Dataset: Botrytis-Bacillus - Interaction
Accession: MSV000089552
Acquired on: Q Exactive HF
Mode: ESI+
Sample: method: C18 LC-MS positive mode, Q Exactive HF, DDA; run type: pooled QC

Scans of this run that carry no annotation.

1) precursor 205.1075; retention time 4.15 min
# m/z	RA
137.0087	2
153.0034	12
155.0191	25
171.0140	100
179.0564	3
197.0661	18

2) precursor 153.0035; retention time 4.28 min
# m/z	RA
50.0500	56
81.0706	62
95.0857	64
97.0651	100
98.8621	67
107.0854	86

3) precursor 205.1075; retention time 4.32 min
# m/z	RA
153.0035	11
155.0191	23
171.0140	100
197.0661	18

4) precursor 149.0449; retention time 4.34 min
# m/z	RA
65.0393	14
73.0474	45
75.0267	34
91.0580	100
93.0374	56
93.0706	12
107.0858	18
115.9711	15
121.0286	43
121.0389	16
149.0449	60

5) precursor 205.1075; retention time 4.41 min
# m/z	RA
153.0035	11
155.0191	22
171.0140	100
179.0556	3
197.0662	19

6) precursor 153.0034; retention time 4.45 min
# m/z	RA
54.9066	56
57.0199	64
81.0707	61
83.0497	89
93.0708	86
97.0654	81
107.0857	100
153.0034	70

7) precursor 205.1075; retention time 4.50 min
# m/z	RA
137.0083	2
153.0034	12
155.0191	22
171.0140	100
179.0552	2
194.0298	2
197.0661	19

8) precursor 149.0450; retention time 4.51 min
# m/z	RA
54.0653	10
73.0475	49
75.0266	13
91.0581	100
93.0371	45
118.8991	11
121.0289	42
121.0759	11
149.0447	51

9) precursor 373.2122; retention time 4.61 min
# m/z	RA
54.0681	3
74.0968	12
80.9814	3
91.0580	6
188.9115	4
222.7523	4
228.8609	4
268.0968	100
286.1080	28
366.2148	5

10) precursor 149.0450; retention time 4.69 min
# m/z	RA
65.0393	22
73.0474	44
75.0266	24
91.0579	83
93.0367	41
93.0703	12
121.0286	100
121.0392	18
149.0439	48

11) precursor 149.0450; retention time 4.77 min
# m/z	RA
50.9644	9
65.0393	16
73.0473	36
75.0268	27
91.0579	100
93.0370	40
107.0860	13
115.9698	10
121.0286	40
121.0381	11
125.9800	10
149.0446	58

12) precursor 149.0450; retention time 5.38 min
# m/z	RA
73.0475	46
75.0268	22
91.0579	100
93.0368	34
93.0708	11
121.0285	46
149.0449	59

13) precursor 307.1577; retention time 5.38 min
# m/z	RA
197.0114	16
198.9908	15
213.0065	32
214.9859	42
224.0722	8
225.0425	13
229.0017	100
230.9807	7
232.9960	20
239.0583	15
241.0361	8
247.0117	24
248.9925	5
255.0526	10
257.0327	18
275.0428	6
289.1796	5
307.1560	13

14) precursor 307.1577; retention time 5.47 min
# m/z	RA
197.0124	19
198.9912	16
213.0067	33
214.9862	49
220.1502	14
225.0428	12
228.9773	5
229.0018	100
230.9793	6
232.9966	19
239.0579	11
241.0385	12
247.0119	24
248.9915	7
255.0538	14
257.0321	21
283.0834	6
307.1564	10

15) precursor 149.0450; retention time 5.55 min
# m/z	RA
57.9696	14
73.0472	44
75.0266	17
91.0579	100
93.0367	45
121.0286	48
149.0446	72

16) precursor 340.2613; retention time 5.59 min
# m/z	RA
57.0706	12
74.0971	100
98.9847	41
155.0473	3

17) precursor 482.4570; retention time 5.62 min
# m/z	RA
57.0706	11
74.0971	100
228.0975	4
237.8839	4
402.0764	5

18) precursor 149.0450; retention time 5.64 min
# m/z	RA
73.0474	43
75.0269	27
91.0578	100
93.0368	51
93.0546	14
95.9196	14
107.0853	18
121.0285	57
121.0390	13
149.0447	57

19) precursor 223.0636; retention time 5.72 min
# m/z	RA
57.0707	48
85.0800	18
91.0579	48
104.9154	14
219.8597	100
223.0632	26

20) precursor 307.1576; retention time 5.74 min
# m/z	RA
197.0117	26
198.9910	17
213.0066	39
214.9859	51
217.0026	4
225.0427	16
229.0015	100
230.9811	8
232.9964	20
239.0584	13
241.0375	15
247.0120	27
248.9917	7
255.0534	13
257.0323	22
267.0899	5
275.0428	5
307.1577	11

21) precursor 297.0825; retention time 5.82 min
# m/z	RA
57.0706	6
71.0862	8
73.0474	16
88.8866	6
91.0578	28
95.0858	9
109.1022	5
225.0425	12
265.0191	11
266.9986	39
281.0516	27
283.0303	100

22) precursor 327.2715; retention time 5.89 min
# m/z	RA
67.0550	2
69.0706	3
77.0059	20
81.0705	3
83.0860	3
95.0164	100
95.0861	2
97.1017	3
109.0318	3
113.0268	4
118.0323	4
131.0526	3
327.2710	13

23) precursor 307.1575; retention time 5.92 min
# m/z	RA
197.0118	24
198.9911	17
213.0066	34
214.9859	49
225.0431	15
229.0015	100
230.9808	8
232.9964	21
239.0588	12
241.0379	15
247.0121	27
248.9916	8
255.0535	13
257.0328	22
267.0897	4
275.0432	5
283.0849	4
307.1580	11

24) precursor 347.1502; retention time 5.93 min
# m/z	RA
174.1278	100
218.2729	54
303.3236	9

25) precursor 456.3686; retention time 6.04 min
# m/z	RA
74.0969	13
123.0859	4
153.0035	8
155.0191	19
171.0139	100
179.0551	5
181.0703	4
187.1482	5
197.0660	34
433.3502	5

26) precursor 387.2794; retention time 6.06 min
# m/z	RA
90.0777	4
149.0749	4
199.1356	24
211.0004	4
214.1590	42
224.2441	5
224.2639	6
268.0967	8
277.8427	4
357.2296	13
371.2490	7
372.2516	23
387.2799	100

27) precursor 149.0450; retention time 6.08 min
# m/z	RA
65.0392	26
73.0474	25
78.9532	13
91.0582	65
93.0701	23
121.0288	100
121.0389	22
134.9438	15
149.0447	31

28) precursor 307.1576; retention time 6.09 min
# m/z	RA
170.8713	7
197.0115	31
198.9915	15
213.0067	42
213.1918	6
214.9856	45
225.0427	15
229.0018	100
230.9809	9
232.9961	18
239.0579	8
241.0383	16
247.0114	35
255.0539	17
257.0329	22
289.6957	6
295.2355	5
307.1587	11

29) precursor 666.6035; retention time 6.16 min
# m/z	RA
153.0034	8
155.0189	22
171.0138	100
172.9934	2
219.2175	14
391.3061	12

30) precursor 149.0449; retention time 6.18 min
# m/z	RA
91.0577	84
103.8676	27
121.0285	100
121.0392	28
137.1715	34
149.0441	64

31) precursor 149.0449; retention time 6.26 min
# m/z	RA
73.0473	54
121.0285	100
149.0438	68

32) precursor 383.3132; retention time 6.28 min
# m/z	RA
210.1279	29
214.1581	6
383.3124	100

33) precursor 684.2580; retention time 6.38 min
# m/z	RA
57.0706	12
74.0971	100
158.9487	4
219.9759	5
257.2381	4
292.1332	4
357.4252	4
387.7292	4
389.2816	4
569.9868	5
570.0981	5

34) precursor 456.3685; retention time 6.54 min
# m/z	RA
56.8981	4
153.0034	8
155.0186	24
171.0141	100
197.0661	36
228.2008	4
259.0335	5
385.8477	4

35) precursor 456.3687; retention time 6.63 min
# m/z	RA
153.0030	12
155.0188	27
171.0140	100
197.0670	34
303.3414	8

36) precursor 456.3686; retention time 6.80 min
# m/z	RA
62.9452	4
153.0037	11
155.0191	18
171.0139	100
181.0721	6
197.0662	41
303.3434	6

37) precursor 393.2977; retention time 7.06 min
# m/z	RA
52.0227	5
82.8746	5
219.0916	7
219.1170	16
219.1509	19
350.2397	5
368.8561	5
393.2979	100

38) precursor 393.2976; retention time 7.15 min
# m/z	RA
63.9401	4
219.1197	20
219.1522	13
235.8095	5
393.2983	100

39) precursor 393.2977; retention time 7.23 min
# m/z	RA
127.0982	6
130.8925	7
150.8936	6
219.1059	14
219.1360	36
393.2978	100

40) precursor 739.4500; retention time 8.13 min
# m/z	RA
65.0663	3
110.9955	3
124.9375	4
176.9925	5
198.9540	5
198.9745	100
216.9839	9
217.8601	9
217.8868	16
287.1939	4
303.3169	4
423.1878	7
475.2474	4
497.2221	4
739.4515	29

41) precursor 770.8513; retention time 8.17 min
# m/z	RA
90.9772	48
158.9643	54
222.7494	7
226.9516	100
307.1133	4
362.9265	5
419.9517	4
590.9398	3

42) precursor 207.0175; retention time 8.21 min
# m/z	RA
115.9643	100
116.9721	9
133.9747	52
142.9749	3
156.9907	6
165.1137	2
165.9911	4
184.0018	11

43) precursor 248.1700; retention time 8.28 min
# m/z	RA
68.0932	3
90.9769	4
124.0871	100
125.0912	76
148.0874	4
149.0907	5
225.0431	14

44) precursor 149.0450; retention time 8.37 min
# m/z	RA
59.9910	12
73.0473	52
75.0267	29
91.0579	100
93.0368	43
115.9702	26
121.0286	36
134.9719	13
149.0443	61

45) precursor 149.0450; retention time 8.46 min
# m/z	RA
73.0473	35
75.0267	13
79.9494	13
91.0579	100
93.0375	49
93.0547	13
97.9934	10
113.9642	14
115.9698	29
121.0289	22
138.9863	12
139.9413	10
143.9264	14
149.0446	40

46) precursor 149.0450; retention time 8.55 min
# m/z	RA
73.0473	38
75.0266	26
82.1152	11
91.0578	100
93.0373	51
106.9379	11
107.9062	21
115.9698	40
116.9666	16
121.0284	33
125.1421	12
125.9172	10
138.9861	15
143.9657	10
149.0444	53

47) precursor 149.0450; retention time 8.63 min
# m/z	RA
73.0474	46
75.0268	33
79.9492	14
91.0581	100
93.0374	67
107.9062	26
115.9702	77
116.9662	19
121.0286	35
138.9859	25
143.9276	31
149.0449	89

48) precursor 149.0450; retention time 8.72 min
# m/z	RA
65.0392	12
73.0474	50
75.0269	28
79.9496	18
91.0580	100
93.0374	51
107.9062	24
115.9702	45
116.9662	23
121.0286	18
138.9861	26
143.9279	18
149.0445	62

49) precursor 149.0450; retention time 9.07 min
# m/z	RA
73.0475	48
75.0268	24
79.9494	10
91.0580	100
93.0371	40
107.9061	13
115.9620	9
115.9703	33
121.0289	22
121.0396	9
149.0446	58

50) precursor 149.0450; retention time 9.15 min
# m/z	RA
73.0477	41
75.0268	25
79.9494	11
91.0580	100
91.0952	9
93.0369	29
107.9064	10
115.9703	29
116.9660	12
121.0287	16
138.9862	19
149.0447	59

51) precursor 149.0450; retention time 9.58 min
# m/z	RA
73.0475	51
75.0269	29
91.0580	100
93.0373	60
115.9705	31
121.0289	23
121.0654	9
138.9858	9
149.0448	50

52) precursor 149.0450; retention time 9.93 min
# m/z	RA
73.0474	39
75.0269	36
91.0579	100
93.0372	51
115.9704	24
116.9668	11
121.0287	17
149.0447	55
